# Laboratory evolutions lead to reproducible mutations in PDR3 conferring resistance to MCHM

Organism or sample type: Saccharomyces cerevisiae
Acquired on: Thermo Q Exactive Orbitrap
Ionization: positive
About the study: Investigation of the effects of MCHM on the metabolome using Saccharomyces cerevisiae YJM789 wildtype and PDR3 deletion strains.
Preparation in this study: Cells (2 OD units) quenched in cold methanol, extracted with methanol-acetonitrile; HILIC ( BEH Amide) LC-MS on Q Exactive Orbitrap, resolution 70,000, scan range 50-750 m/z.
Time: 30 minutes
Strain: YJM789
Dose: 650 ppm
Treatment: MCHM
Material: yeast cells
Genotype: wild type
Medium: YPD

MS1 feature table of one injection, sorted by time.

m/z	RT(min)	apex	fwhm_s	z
61.510	3.29	2.2e5	10	-
109.532	3.29	2.2e5	11	-
100.531	3.29	2.1e5	5	-
91.525	3.29	2.0e5	7	-
280.993	3.29	1.9e5	4	-
102.067	3.30	3.0e6	5	-
479.580	3.30	5.2e5	5	3
112.520	3.30	4.9e5	6	-
495.912	3.30	4.7e5	3	3
126.542	3.30	2.8e5	10	-
181.040	3.30	2.7e5	7	-
221.114	3.30	2.3e5	3	-
61.048	3.30	1.7e5	26	-
310.155	3.31	1.8e6	5	3
739.359	3.31	1.2e6	3	3
353.193	3.31	1.2e6	5	3
464.728	3.31	7.8e5	4	2
564.258	3.31	6.8e5	3	-
462.569	3.31	6.0e5	4	3
201.645	3.31	5.7e5	8	-
564.508	3.31	4.8e5	4	-
451.808	3.31	4.5e5	3	-
310.507	3.31	3.0e5	3	-
223.627	3.31	2.0e5	3	-
237.990	3.31	1.8e5	41	-
496.773	3.33	1.5e6	5	2
331.518	3.33	1.4e6	4	3
390.173	3.33	8.9e5	4	3
419.883	3.33	5.3e5	3	3
453.555	3.33	4.9e5	4	3
350.691	3.33	4.7e5	3	-
568.617	3.33	4.4e5	5	3
209.624	3.33	3.4e5	5	-
582.241	3.33	3.3e5	4	-
102.049	3.33	2.4e5	12	-
238.166	3.33	2.2e5	6	-
159.113	3.33	2.0e5	6	-
162.437	3.34	1.2e6	5	-
229.148	3.34	3.8e5	4	-
446.201	3.34	3.7e5	3	-
462.540	3.34	3.1e5	7	-
557.249	3.34	3.0e5	6	2
480.239	3.34	3.0e5	3	3
552.605	3.34	2.8e5	3	-
153.101	3.34	2.3e5	3	-
132.066	3.34	2.3e5	12	-
255.461	3.34	1.8e5	3	-
166.991	3.34	1.7e5	35	-
488.571	3.34	1.6e5	3	-
329.834	3.35	2.8e6	4	3
166.114	3.35	2.3e6	5	-
357.513	3.35	1.6e6	4	3
242.617	3.35	1.1e6	6	-
315.486	3.35	9.5e5	5	3
358.525	3.35	8.6e5	4	3
730.015	3.35	6.3e5	4	3
494.247	3.35	5.3e5	5	-
480.908	3.35	4.9e5	4	3
557.501	3.35	4.1e5	4	-
143.598	3.35	4.0e5	6	-
195.621	3.35	3.8e5	4	-
348.837	3.35	3.1e5	3	-
230.449	3.35	2.8e5	6	-
222.463	3.35	2.7e5	3	-
492.572	3.35	2.0e5	4	-
129.959	3.35	1.2e5	37	-
244.133	3.37	1.9e6	4	3
328.174	3.37	1.4e6	4	3
365.696	3.37	7.6e5	5	2
245.143	3.37	5.9e5	5	-
491.757	3.37	4.7e5	5	-
472.726	3.37	3.3e5	4	-
179.098	3.37	2.9e5	6	-
230.635	3.37	2.6e5	5	-
585.603	3.37	1.9e5	4	3
102.038	3.38	9.2e5	26	-
112.039	3.38	9.0e5	14	-
129.595	3.38	8.9e5	5	-
306.155	3.38	7.8e5	4	3
473.237	3.38	7.4e5	4	3
259.146	3.38	7.2e5	5	-
138.609	3.38	5.3e5	4	-
275.208	3.38	4.5e5	5	-
112.520	3.38	4.3e5	12	-
303.214	3.38	3.4e5	5	-
202.635	3.38	3.2e5	7	-
173.100	3.38	2.6e5	3	-
235.627	3.38	2.4e5	5	-
176.123	3.38	1.5e5	5	-
178.108	3.38	1.4e5	6	-
216.632	3.39	8.8e5	5	-
202.629	3.39	7.3e5	6	-
173.626	3.39	5.7e5	5	-
362.844	3.39	4.4e5	4	3
187.629	3.39	4.3e5	6	-
217.794	3.39	3.9e5	3	-
188.632	3.39	3.8e5	6	-
449.541	3.39	2.8e5	4	-
207.111	3.39	2.7e5	14	-
193.114	3.39	2.2e5	9	-
196.994	3.39	1.7e5	33	-
182.112	3.41	3.2e5	5	-
422.512	3.41	2.2e5	3	-
223.135	3.41	1.9e5	5	-
170.985	3.41	1.4e5	5	-
154.967	3.41	1.4e5	33	-
322.150	3.42	4.0e5	5	-
90.009	3.42	3.8e5	4	-
166.619	3.42	3.6e5	4	-
122.553	3.42	3.5e5	29	-
180.622	3.42	3.0e5	6	-
272.664	3.42	2.6e5	4	-
333.506	3.42	2.4e5	3	-
478.567	3.42	2.1e5	3	-
192.062	3.42	1.9e5	38	-
301.951	3.42	1.1e5	19	-
94.547	3.43	7.7e5	14	-
408.188	3.43	6.2e5	6	-
246.133	3.43	2.7e5	9	-
181.624	3.43	2.7e5	4	-
212.033	3.43	1.5e5	10	-
97.969	3.43	1.3e5	17	-
407.937	3.45	6.8e5	5	2
543.581	3.45	4.7e5	4	3
193.974	3.45	3.8e5	44	-
377.511	3.45	3.7e5	4	-
206.619	3.45	2.6e5	6	-
194.625	3.45	2.2e5	6	-
216.140	3.45	2.2e5	4	-
209.132	3.45	1.8e5	6	-
195.627	3.45	1.7e5	6	-
195.129	3.45	1.4e5	3	-
187.022	3.45	1.1e5	16	-
326.188	3.46	4.0e5	7	-
253.141	3.46	3.9e5	6	-
213.614	3.46	2.6e5	6	-
271.812	3.46	2.4e5	4	-
242.125	3.46	1.8e5	4	-
102.020	3.46	1.6e5	29	-
145.170	3.46	9.4e4	3	-
407.214	3.47	4.5e5	4	2
334.837	3.47	2.6e5	3	-
145.050	3.47	1.4e5	7	-
285.168	3.47	1.2e5	5	-
253.963	3.47	1.1e5	11	-
341.151	3.49	6.6e5	4	-
604.811	3.49	4.8e5	5	2
604.560	3.49	3.7e5	6	2
91.505	3.49	3.1e5	26	-
205.025	3.49	1.4e5	34	-
114.517	3.49	1.2e5	16	-
111.969	3.49	1.2e5	6	-
172.996	3.49	1.1e5	9	-
100.511	3.49	9.3e4	10	-
91.024	3.50	1.1e6	17	-
255.461	3.50	4.5e5	6	3
336.168	3.50	2.4e5	5	-
304.175	3.50	2.1e5	7	-
61.049	3.50	1.6e5	10	-
79.990	3.51	1.1e6	3	-
94.547	3.51	7.5e5	17	-
88.040	3.51	7.4e5	34	-
447.889	3.51	2.8e5	4	-
336.419	3.51	2.3e5	4	-
111.056	3.51	2.2e5	16	-
115.087	3.51	1.6e5	43	-
608.810	3.53	5.1e5	9	2
608.559	3.53	4.9e5	7	2
489.731	3.53	4.3e5	10	2
652.638	3.53	2.9e5	10	-
173.030	3.53	1.9e5	39	-
113.071	3.53	1.3e5	19	-
125.071	3.53	1.2e5	22	-
120.045	3.53	1.2e5	5	-
169.086	3.53	9.7e4	4	-
183.102	3.53	9.4e4	10	-
489.982	3.54	4.1e5	10	2
127.039	3.54	3.3e5	10	-
262.173	3.54	2.3e5	46	-
129.066	3.54	2.2e5	21	-
314.417	3.54	2.0e5	6	-
418.886	3.54	2.0e5	5	3
347.169	3.54	1.8e5	3	-
155.082	3.54	1.7e5	42	-
84.045	3.54	1.7e5	51	-
153.501	3.54	1.5e5	33	-
99.081	3.54	1.0e5	46	-
142.050	3.54	8.5e4	8	-
100.040	3.54	8.2e4	8	-
96.045	3.54	7.8e4	8	-
612.809	3.55	3.2e5	6	-
612.558	3.55	2.3e5	10	2
238.373	3.55	2.2e5	6	-
243.102	3.55	1.8e5	55	-
170.041	3.55	1.8e5	37	-
168.484	3.55	1.4e5	25	-
248.186	3.55	1.2e5	33	-
236.985	3.55	1.1e5	7	-
194.022	3.55	1.0e5	7	-
160.181	3.57	1.7e5	11	-
